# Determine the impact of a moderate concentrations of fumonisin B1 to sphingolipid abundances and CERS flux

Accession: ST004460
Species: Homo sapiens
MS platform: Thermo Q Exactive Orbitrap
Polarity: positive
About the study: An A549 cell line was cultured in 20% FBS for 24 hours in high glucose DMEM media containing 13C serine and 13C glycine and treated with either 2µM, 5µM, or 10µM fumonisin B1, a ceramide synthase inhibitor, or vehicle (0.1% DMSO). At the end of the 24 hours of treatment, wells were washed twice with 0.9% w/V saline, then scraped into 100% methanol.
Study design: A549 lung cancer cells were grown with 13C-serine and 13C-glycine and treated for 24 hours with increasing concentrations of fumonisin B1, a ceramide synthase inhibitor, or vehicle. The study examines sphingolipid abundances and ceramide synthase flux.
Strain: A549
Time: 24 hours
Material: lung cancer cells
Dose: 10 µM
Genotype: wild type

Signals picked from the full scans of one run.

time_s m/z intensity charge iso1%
774 1028.866 1.7e5 - -
774 753.717 1.6e5 - -
775 846.638 9.1e5 1 58
775 820.584 4.5e5 - -
775 657.583 3.8e5 1 63
775 822.589 2.4e5 - -
775 750.734 2.1e5 - -
775 758.596 4.2e5 - -
775 784.615 2.8e5 1 46
775 902.343 2.1e5 - -
776 832.665 8.8e5 1 57
776 867.611 2.4e5 1 63
776 940.555 1.5e5 - -
776 803.693 1.0e6 1 44
776 600.521 6.6e5 1 50
776 916.680 6.1e5 1 63
776 802.690 4.1e5 - -
776 1012.729 3.5e5 1 60
776 839.662 2.3e5 - -
776 823.666 1.9e5 - -
776 648.629 1.7e5 - -
776 972.736 1.7e5 - -
777 756.592 1.4e6 1 50
777 792.670 6.9e5 1 75
777 630.619 4.4e5 1 52
777 827.631 3.9e5 - -
777 826.626 3.7e5 - -
777 748.586 3.1e5 - -
777 750.594 2.4e5 - -
777 956.578 2.0e5 1 79
777 607.567 1.5e5 - -
777 1576.338 1.3e5 - -
777 990.747 8.4e5 1 63
777 939.552 2.0e5 - -
777 383.316 1.5e5 - -
777 707.543 1.4e5 - -
777 509.493 1.3e5 - -
778 762.637 3.4e5 - -
778 1649.350 2.1e5 - -
778 362.217 1.8e5 - -
778 1230.002 1.6e5 - -
778 748.543 1.4e5 - -
778 828.694 1.3e5 - -
778 888.646 6.8e5 1 55
778 1602.354 4.8e5 1 72
778 1594.271 2.2e5 - -
778 792.569 2.1e5 - -
779 698.256 1.2e6 1 61
779 812.617 1.1e6 - -
779 860.697 2.8e5 1 66
779 636.620 2.7e5 - -
779 846.705 1.7e5 - -
779 749.589 1.6e5 - -
779 734.527 1.4e5 - -
779 392.228 1.4e5 - -
779 1628.371 1.3e6 1 77
779 851.641 1.2e6 1 57
779 1060.283 8.9e5 1 33
779 762.601 6.5e5 - -
779 846.730 5.6e5 1 25
779 854.648 3.6e5 - -
779 1243.512 3.3e5 2 106
779 634.613 2.9e5 - -
779 1230.502 2.1e5 2 102
779 1600.349 2.0e5 1 99
779 778.600 1.8e5 - -
779 426.319 1.7e5 - -
779 687.702 1.7e5 - -
780 1077.311 9.0e5 1 39
780 821.734 7.8e5 - -
780 1626.365 5.2e5 1 121
780 1650.350 3.4e5 1 81
780 1635.419 2.5e5 1 128
780 624.557 2.2e5 - -
780 1220.015 2.0e5 - -
780 871.637 1.9e5 - -
780 1593.267 1.6e5 - -
780 804.581 1.6e5 - -
780 942.747 1.4e5 - -
780 796.667 9.9e5 1 46
780 506.530 7.9e5 1 49
780 837.172 3.2e5 - -
780 1595.276 2.2e5 - -
780 1234.027 2.1e5 - -
780 1248.041 2.0e5 - -
780 776.594 2.0e5 - -
780 1082.265 1.8e5 - -
780 834.162 1.4e5 - -
780 845.703 1.3e5 - -
780 616.464 1.3e5 - -
781 853.648 1.2e6 - -
781 1368.385 5.9e5 - -
781 1243.010 2.9e5 1 121
781 792.709 2.4e5 - -
781 334.186 2.4e5 - -
781 1232.516 2.1e5 1 104
781 635.617 2.0e5 - -
781 1369.386 8.0e5 1 111
781 770.606 2.9e5 - -
781 870.636 2.2e5 - -
781 391.284 1.9e5 - -
781 836.169 1.8e5 - -
781 832.884 1.5e5 - -
781 790.561 1.3e5 - -
781 803.665 1.3e5 - -
782 849.657 1.0e6 - -
782 762.601 6.0e5 - -
782 665.598 5.1e5 1 37
782 940.739 4.3e5 1 79
782 895.633 3.5e5 - -
782 1462.302 3.5e5 1 124
782 1254.278 2.3e5 - -
782 579.621 2.0e5 - -
782 690.501 1.5e5 - -
782 866.606 1.4e5 - -
782 591.621 1.1e6 1 43
782 866.724 6.9e5 1 60
782 893.627 3.7e5 - -
782 934.880 1.8e5 1 63
783 313.274 1.4e6 1 27
783 626.636 8.7e5 - -
783 1276.260 5.2e5 1 83
783 648.618 4.3e5 - -
783 1218.133 3.9e5 1 81
783 918.850 2.3e5 - -
783 569.515 1.7e5 - -
783 856.672 1.6e5 - -
783 879.669 1.6e5 - -
783 1405.178 1.4e5 1 103
783 801.659 8.2e5 1 27
783 686.573 4.3e5 1 60
783 922.652 2.2e5 - -
783 896.637 1.9e5 - -
783 809.618 1.9e5 - -
783 793.713 1.8e5 - -
783 784.668 1.4e5 - -
783 669.547 1.3e5 - -
784 633.582 8.0e5 1 38
784 607.471 3.1e5 - -
784 601.487 2.7e5 - -
784 674.631 1.3e5 - -
784 806.609 7.0e5 1 63
784 607.392 2.2e5 - -
784 828.589 2.0e5 1 52
784 868.729 1.6e5 - -
785 691.528 1.8e5 - -
785 920.646 1.6e5 1 70
785 786.684 1.5e5 - -
785 818.565 1.5e5 - -
786 800.655 1.4e6 - -
786 796.584 6.8e5 1 46
786 894.630 2.5e5 - -
786 854.666 4.8e5 1 65
786 762.602 3.0e5 - -
787 854.605 1.7e5 - -
787 579.583 5.5e5 1 37
788 553.460 1.8e5 1 53
788 840.636 1.8e5 - -
788 475.415 1.5e5 - -
789 548.505 1.0e6 1 41
789 974.752 7.2e5 1 65
789 832.717 1.6e5 - -
789 602.588 1.6e5 - -
789 996.734 3.2e5 1 74
789 786.638 2.2e5 1 43
789 895.774 1.7e5 - -
790 822.600 3.3e5 - -
790 794.644 3.0e5 1 42
790 596.534 1.4e5 - -
790 861.683 4.4e5 - -
790 914.663 2.3e5 1 73
791 822.670 1.7e5 - -
791 782.679 1.4e5 - -
791 832.623 1.3e5 - -
791 633.486 6.9e5 1 42
791 595.530 3.5e5 - -
791 780.673 1.5e5 - -
792 863.690 3.9e5 1 47
792 798.684 3.1e5 1 63
792 659.598 2.8e5 1 42
792 712.588 2.3e5 1 62
792 800.618 1.6e6 1 48
792 1212.037 3.5e5 1 79
792 628.603 3.0e5 1 50
792 862.688 2.6e5 - -
792 341.305 2.5e5 - -
792 872.652 2.5e5 1 49
792 820.664 2.5e5 1 60
792 494.530 1.9e5 - -
792 823.603 1.8e5 1 78
792 957.790 1.8e5 - -
792 645.546 1.3e5 1 50
793 952.834 1.2e6 1 60
793 811.668 8.3e5 1 50
793 738.734 2.0e5 1 54
793 646.614 2.2e5 1 67
793 668.596 1.3e5 - -
794 829.709 2.7e5 - -
794 813.623 1.3e5 - -
794 880.621 1.7e5 1 79
795 845.674 3.2e5 1 33
795 788.654 3.1e5 - -
796 804.589 3.5e5 1 51
796 880.680 2.2e5 1 69
796 838.687 9.2e5 - -
796 824.619 7.2e5 1 44
796 641.587 1.6e5 - -
796 958.793 1.5e5 - -
796 897.649 1.3e5 - -
797 854.683 9.7e5 - -
797 622.605 1.8e5 - -
797 683.598 1.5e5 - -
797 846.600 1.4e5 - -
798 654.598 6.3e5 - -
798 916.680 4.7e5 - -
798 754.693 1.4e5 - -
798 911.637 1.3e5 - -
798 368.321 1.5e6 1 24
798 332.321 1.3e6 1 21
798 805.699 1.2e6 1 18
798 676.533 1.1e6 1 36
799 630.620 4.7e5 1 52
799 1298.131 3.0e5 1 95
799 659.553 2.7e5 - -
799 619.560 1.8e5 - -
799 1488.246 1.7e5 1 111
799 666.640 3.5e5 1 47
799 866.648 2.9e5 1 60
799 637.571 2.1e5 - -
799 1678.363 1.7e5 1 113
799 685.614 1.6e5 - -
799 795.610 1.5e5 - -
800 868.656 3.5e5 1 60
800 910.638 1.9e5 - -
800 908.633 1.7e5 1 64
800 850.634 8.1e5 1 55
800 857.713 2.9e5 1 59
800 732.591 1.7e5 1 62
800 619.622 1.4e5 - -
800 621.547 1.3e5 - -
801 849.683 5.1e5 - -
801 659.502 1.5e5 - -
801 643.528 1.2e6 1 47
801 741.711 2.3e5 1 49
801 1237.342 2.3e5 1 53
801 804.650 1.9e5 1 42
801 808.623 1.8e5 1 57
801 872.616 1.3e5 1 70
802 736.755 2.4e5 1 55
803 662.573 1.0e6 1 42
803 667.528 5.3e5 1 46
803 789.685 2.9e5 - -
803 826.635 2.9e5 1 55
803 645.547 2.8e5 1 47
803 616.603 1.3e5 - -
803 854.709 2.7e5 1 68
803 876.690 2.5e5 1 66
803 600.557 2.4e5 1 41
803 870.740 1.4e5 - -
804 914.663 3.4e5 1 59
804 565.520 3.1e5 1 46
804 605.513 2.0e5 1 42
805 1442.405 3.6e5 1 141
807 890.663 4.7e5 1 58
807 871.690 1.3e5 - -
807 830.666 5.6e5 1 51
807 780.590 4.4e5 1 51
808 776.654 6.6e5 1 53
809 734.739 1.3e5 - -
810 615.581 1.3e6 1 37
810 310.311 3.0e5 - -
810 717.713 1.8e5 1 52
810 916.741 1.6e5 1 82
810 692.656 1.4e5 1 60
811 940.678 1.5e5 - -
811 918.696 9.0e5 - -
811 800.654 8.5e5 1 53
811 966.756 7.3e5 1 72
811 989.932 3.2e5 - -
811 627.576 1.5e5 - -
812 794.688 1.5e6 1 66
812 1500.412 9.3e5 1 78
812 634.641 5.7e5 1 45
812 1028.866 3.2e5 - -
812 1008.897 2.9e5 - -
812 789.689 1.6e5 - -
812 1448.252 1.6e5 - -
812 852.661 1.5e5 - -
812 650.646 1.4e5 - -
812 652.533 1.0e6 1 46
812 772.275 7.7e5 1 67
812 632.634 6.2e5 1 53
812 980.856 4.2e5 1 30
812 635.553 4.2e5 - -
812 659.635 1.5e5 - -
812 1030.872 1.3e5 - -
813 1250.129 9.9e5 1 84
813 630.598 8.3e5 - -
813 919.700 5.7e5 - -
813 1245.173 2.7e5 1 95
813 957.869 1.9e5 - -
813 760.623 1.8e5 1 77
813 1450.257 1.6e5 1 102
813 694.518 1.6e5 - -
813 816.754 1.5e5 - -
813 343.315 1.5e5 - -
813 850.653 1.4e5 - -
813 815.748 1.4e5 - -
813 822.636 1.4e5 - -
813 595.560 5.6e5 - -
813 394.336 5.3e5 1 24
813 626.572 4.0e5 - -
813 1399.311 3.9e5 1 93
813 1300.145 3.2e5 1 91
813 591.535 3.1e5 1 42
813 331.314 1.9e5 - -
813 336.202 1.4e5 - -
813 663.587 1.4e5 - -
814 646.582 1.3e6 1 37
814 856.680 1.0e6 1 64
814 614.577 6.6e5 - -
814 702.549 5.5e5 1 54
814 680.613 3.2e5 - -
814 542.511 2.5e5 - -
814 643.603 2.0e5 - -
814 685.568 1.6e5 - -
814 1003.853 1.6e5 - -
814 1009.900 1.5e5 - -
814 966.852 1.5e5 - -
814 805.708 1.1e6 1 43
814 1498.413 5.0e5 1 148
814 1404.266 4.3e5 1 106
815 803.701 5.2e5 1 74
815 840.720 1.8e5 - -
815 645.655 1.7e5 - -
815 874.668 1.7e5 - -
815 1449.326 1.5e5 1 91
815 1455.284 1.5e5 - -
815 822.710 1.4e5 - -
815 878.661 1.3e5 - -
815 664.697 4.6e5 - -
815 1029.869 2.6e5 - -
815 838.713 2.6e5 - -
815 813.770 1.4e5 - -
816 500.472 1.2e6 1 32
816 784.733 1.1e6 - -
816 806.669 1.1e6 1 50
816 854.809 8.9e5 - -
816 784.623 5.2e5 1 48
816 858.761 3.8e5 - -
816 916.678 3.3e5 1 55
816 898.651 2.9e5 1 81
816 860.695 2.2e5 1 70
816 1553.445 2.0e5 1 102
816 1453.259 1.9e5 - -
816 877.803 1.4e5 - -
816 647.670 7.2e5 1 44
816 824.651 4.2e5 1 53
816 665.700 3.6e5 - -
816 714.604 2.0e5 - -
816 684.650 1.9e5 - -
816 1206.314 1.8e5 - -
816 1558.401 1.6e5 1 85
816 1398.888 1.4e5 - -
816 1451.254 1.4e5 - -
816 768.709 1.4e5 - -
816 826.766 1.3e5 - -
817 854.659 4.5e5 - -
817 1247.539 3.5e5 2 86
817 922.660 3.2e5 1 75
817 827.672 2.0e5 - -
817 539.498 1.7e5 - -
817 1165.881 1.5e5 - -
817 895.641 4.8e5 - -
817 845.711 2.5e5 1 72
817 746.571 1.6e5 - -
817 838.184 1.3e5 - -
818 847.717 4.5e5 1 54
818 1632.403 4.0e5 1 81
818 839.187 2.9e5 1 68
818 1631.396 1.8e5 - -
818 1236.546 1.8e5 2 97
818 1656.393 1.7e5 - -
818 874.735 1.5e5 - -
818 881.679 1.3e5 - -
818 853.657 7.2e5 - -
818 636.620 1.8e5 - -
818 944.711 1.7e5 - -
818 778.608 1.6e5 - -
818 786.629 1.6e5 - -
818 1207.313 1.4e5 - -
818 859.764 1.3e5 - -
819 855.663 1.0e6 1 40
819 808.623 4.8e5 1 70
819 896.645 3.4e5 - -
819 876.796 2.7e5 - -
819 1248.541 2.5e5 - -
819 1246.032 2.1e5 2 95
819 792.781 1.5e5 - -
819 552.507 1.4e5 - -
